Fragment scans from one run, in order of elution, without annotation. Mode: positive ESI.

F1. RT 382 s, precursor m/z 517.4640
69.0720:34
184.0679:26
184.0797:31
265.0701:34
363.1647:100
364.1746:42
479.2354:40
482.4471:28
499.4506:55
502.3375:30

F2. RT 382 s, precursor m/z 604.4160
87.0461:19
121.0633:25
177.1272:100
178.1312:18
207.1009:35
208.1027:7
263.1612:40
264.1754:4

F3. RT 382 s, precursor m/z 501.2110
89.0605:45
163.0168:31
207.0499:20
247.1051:20
335.6950:17
379.6983:21
386.1491:18
422.1214:19
443.2399:31
443.2551:100

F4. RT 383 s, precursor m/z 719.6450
184.0749:100
243.1307:14
246.8754:18
265.1363:26
279.0625:33
283.2670:27
577.5161:42
578.5214:30
579.5131:25
623.4977:14

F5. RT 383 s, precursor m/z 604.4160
87.0453:29
121.0649:27
163.0734:5
177.1278:100
178.1325:10
207.0999:33
219.1387:6
263.1634:35
264.1659:11
533.4282:5

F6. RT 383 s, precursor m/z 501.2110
163.0130:35
195.1385:74
242.2056:39
264.2693:46
275.1157:35
337.1361:28
443.2542:100
459.2144:45
463.3600:40
499.4632:27

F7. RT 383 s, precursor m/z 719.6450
184.0746:91
283.2602:42
351.1642:40
380.3145:69
441.1865:35
577.5032:95
577.5266:53
578.5208:100
599.4921:65
621.4928:62

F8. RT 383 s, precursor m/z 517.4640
234.0230:50
308.1294:19
309.1016:24
310.1096:57
363.1741:82
373.3270:31
499.4296:43
499.4528:79
500.4561:23
517.4598:100

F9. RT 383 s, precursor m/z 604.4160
87.0448:37
111.1080:6
121.0642:24
163.0719:6
177.1268:100
178.1311:13
207.1005:28
219.1369:8
263.1658:38
551.3283:7

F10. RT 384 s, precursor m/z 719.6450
184.0727:91
265.2560:20
282.2852:32
283.2650:41
307.2867:27
411.3569:19
425.3343:20
464.3282:18
577.5096:100
578.5167:45

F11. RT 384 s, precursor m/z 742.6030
184.0735:8
599.5032:14
600.5068:100
601.5112:38
602.5134:7

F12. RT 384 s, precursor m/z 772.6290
86.0934:7
125.0033:6
184.0733:100
185.0772:10

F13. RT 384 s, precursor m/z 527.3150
93.0689:23
245.2257:25
245.2786:43
269.1487:100
349.1083:19
371.1688:30
398.2256:74
398.2533:22
453.2337:30
487.2336:25

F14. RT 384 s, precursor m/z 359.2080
190.9889:100
192.9683:59
241.2178:72
251.0563:62
254.9888:69
260.2856:97
291.0395:62
312.1197:79
319.1678:92
320.0414:100

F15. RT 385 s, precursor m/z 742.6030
184.0726:12
599.5038:13
600.5062:100
601.5112:37
602.5161:7

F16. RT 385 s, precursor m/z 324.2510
62.0613:18
202.8569:22
215.8890:80
217.8846:22
243.8840:100
244.8855:13
245.2242:10
245.8821:29
306.2764:35
307.2631:30

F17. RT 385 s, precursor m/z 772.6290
86.0967:8
124.9969:5
184.0728:100
185.0747:6

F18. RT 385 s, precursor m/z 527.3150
122.0652:38
145.1046:58
147.0777:37
177.1335:35
187.1500:35
262.2505:100
269.1460:45
327.1912:34
398.2188:34
487.2447:37

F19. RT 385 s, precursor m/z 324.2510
98.9629:12
147.1143:13
215.8886:86
216.8898:13
217.8865:16
243.8823:100
245.8787:23
284.2953:21
306.2761:16
307.2638:28

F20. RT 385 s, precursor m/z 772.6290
125.0004:5
184.0735:100
185.0787:5

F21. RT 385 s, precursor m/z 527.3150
145.1065:27
269.1444:63
285.0968:29
406.1804:28
468.0882:100
471.2390:28
471.3006:45
472.3123:34
483.1937:33
514.5855:37

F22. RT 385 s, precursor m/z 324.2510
98.9628:11
215.8873:73
217.8863:11
241.8869:11
243.8829:100
245.8803:45
284.2930:25
306.2766:18
307.2638:14
324.2493:16

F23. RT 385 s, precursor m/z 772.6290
86.0973:6
124.9990:6
184.0726:100
185.0764:8
772.6390:5

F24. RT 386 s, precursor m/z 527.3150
83.0517:62
133.1063:100
161.1323:48
184.0768:78
246.1856:50
267.0908:68
269.1434:64
398.2188:78
453.2478:48
508.3911:66

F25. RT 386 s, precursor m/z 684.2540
221.0810:28
281.0522:17
341.0119:100
341.0257:65
342.0198:33
343.0174:32
355.0700:40
356.0656:20
429.0851:63
430.0880:40

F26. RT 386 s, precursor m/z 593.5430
150.1351:67
173.0852:60
198.0074:65
305.2387:63
337.2746:100
436.4981:64
491.1440:76
521.4167:66
521.4423:64
539.4308:81

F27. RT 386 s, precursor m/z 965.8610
109.0685:42
351.2149:36
555.3875:77
637.4817:100
671.4718:63
685.4875:40
688.5121:51
781.5839:38
796.6053:73
947.6785:42

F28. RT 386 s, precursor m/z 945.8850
99.0828:44
149.1351:62
309.2293:44
363.2393:64
491.3575:50
491.3798:76
492.3633:40
599.5175:100
613.4811:44
615.4882:39

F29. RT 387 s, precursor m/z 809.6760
140.0759:27
184.0731:86
264.2605:69
331.1865:29
502.3349:100
504.3325:38
529.3318:29
529.3589:36
556.2853:27
639.4922:23

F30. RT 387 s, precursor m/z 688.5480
309.1071:4
337.2758:6
343.0184:6
409.1613:4
431.0872:5
547.4686:100
547.5046:7
548.4742:34
549.4916:5
688.5482:14

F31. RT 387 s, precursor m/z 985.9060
262.2289:24
337.2872:25
447.1750:23
600.4850:21
655.4705:26
686.4666:100
688.5342:21
689.5231:21
753.5784:21
869.6564:25

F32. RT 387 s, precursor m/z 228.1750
101.9657:100
103.9691:73
111.0453:61
131.0881:30
148.0861:41
148.9909:29
149.0927:29
189.0625:47
189.2294:43
212.2311:46

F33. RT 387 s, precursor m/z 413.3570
97.0642:38
109.0646:73
135.1136:21
215.1787:21
218.9912:33
241.1937:47
255.2133:37
309.1026:23
395.3663:100
396.3692:22

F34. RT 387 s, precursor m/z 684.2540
221.0843:25
266.9977:19
281.0515:14
341.0174:100
342.0193:23
343.0197:24
355.0702:38
356.0701:16
429.0870:52
430.0895:23

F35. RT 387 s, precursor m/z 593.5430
95.0823:32
293.2167:31
313.2654:82
337.2929:100
503.4004:40
519.4191:40
521.4296:61
547.1875:69
564.3498:77
568.4485:40

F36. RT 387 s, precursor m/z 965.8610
367.2130:90
372.1794:46
508.3441:56
600.5353:71
805.7361:74
824.6008:100
855.0326:95
878.5912:51
879.6307:48
949.6973:86

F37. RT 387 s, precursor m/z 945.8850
193.1219:56
387.0489:47
531.3989:58
600.5391:54
613.4818:100
615.4912:66
618.5081:56
629.4787:73
667.4308:48
873.7142:51

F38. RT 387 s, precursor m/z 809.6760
86.0954:36
184.0754:100
365.9868:32
502.3261:48
503.3304:78
504.3327:55
529.3485:59
600.5099:37
627.3693:31
640.5212:38

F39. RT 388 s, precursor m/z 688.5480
306.3082:5
337.2745:8
342.0146:4
343.0203:7
402.9820:4
547.4703:100
548.4721:21
549.4771:8

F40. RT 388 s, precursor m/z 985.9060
133.0845:41
252.1312:71
467.3734:43
573.5092:50
687.5198:66
689.5541:94
701.4482:42
792.5101:45
846.5660:47
983.7320:100

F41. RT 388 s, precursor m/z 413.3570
97.0633:45
109.0644:44
199.0248:24
227.1774:28
245.0253:52
247.0178:28
255.2137:35
259.0457:48
395.3668:100
396.3759:38

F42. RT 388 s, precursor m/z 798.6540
86.0968:8
184.0733:100
185.0746:5

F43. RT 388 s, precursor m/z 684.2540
207.0343:19
221.0853:30
267.0014:10
281.0525:14
341.0189:100
342.0148:27
343.0137:24
355.0696:36
429.0893:45
430.0883:23

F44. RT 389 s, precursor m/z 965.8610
294.8598:26
351.2196:28
639.4813:53
669.4524:37
685.4694:100
687.4816:52
708.4850:26
767.5491:26
877.5859:36
877.6243:40

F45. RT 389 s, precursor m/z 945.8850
491.3607:59
549.4075:50
575.5048:100
600.5105:45
613.4770:41
614.5036:39
615.5016:90
616.5163:51
635.4796:48
877.7398:37

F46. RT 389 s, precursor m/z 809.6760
184.0697:54
184.0799:41
264.2648:100
342.2048:39
433.2032:44
502.3299:66
522.2341:35
529.3596:94
628.4819:42
763.2842:60

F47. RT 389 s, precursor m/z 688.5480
89.0612:4
342.0158:5
344.0157:5
357.0648:6
448.9451:10
547.4719:100
548.4699:37
549.4741:10
688.5551:12

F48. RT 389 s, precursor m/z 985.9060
563.3421:100
616.4177:62
667.4664:41
689.5305:80
691.5492:63
703.4786:42
717.7371:52
896.6344:53
899.6665:61
983.7578:76

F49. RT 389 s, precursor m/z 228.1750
100.9568:20
101.9651:100
127.9649:18
133.1067:34
148.0869:24
161.0642:13
174.0703:17
202.1369:12
210.1520:13
212.0352:31

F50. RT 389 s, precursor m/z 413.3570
97.0688:100
109.0654:85
163.1137:71
213.1614:73
218.9929:47
245.0334:63
247.0287:90
261.0366:58
335.1741:58
395.3676:67

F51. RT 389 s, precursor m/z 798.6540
86.0959:7
184.0737:100

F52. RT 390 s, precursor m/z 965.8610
69.0358:52
102.1250:49
121.1032:58
184.0710:62
233.1127:55
278.2198:52
685.4481:51
687.4740:69
708.5125:62
766.5972:100

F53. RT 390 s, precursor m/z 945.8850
317.2195:42
491.3741:100
531.4081:33
597.4952:33
613.4757:30
615.4993:84
616.5042:39
617.5143:51
859.5873:52
943.7333:29

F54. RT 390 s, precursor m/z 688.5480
95.0848:8
265.0716:7
309.1077:9
345.0146:8
359.0685:10
525.1945:7
547.4714:100
548.4799:38
549.4695:14
688.5485:17

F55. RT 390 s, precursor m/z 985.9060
133.0217:38
184.0802:58
323.9248:42
455.1735:48
655.4991:72
687.5215:100
805.6367:44
896.6681:41
967.7237:38
983.7525:60

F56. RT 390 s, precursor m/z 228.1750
100.9552:52
101.9663:85
118.9590:100
125.0919:22
132.0687:25
136.1199:21
148.0827:80
153.0546:65
166.9197:43
199.0846:26

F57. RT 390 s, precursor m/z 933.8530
319.2219:7
419.2707:7
637.4794:100
638.4841:39
653.4438:9
653.4758:42
654.4827:8
763.1291:10

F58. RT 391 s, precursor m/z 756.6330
86.0962:4
184.0731:100
185.0763:5
601.5213:7

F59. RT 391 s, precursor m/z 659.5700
282.2734:21
317.2488:20
375.2466:57
551.3109:38
551.3401:53
595.7772:22
607.3904:100
619.4737:34
620.4778:44

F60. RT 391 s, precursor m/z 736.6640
599.5027:100

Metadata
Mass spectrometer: Xevo TQ MS
Run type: blank
Dataset: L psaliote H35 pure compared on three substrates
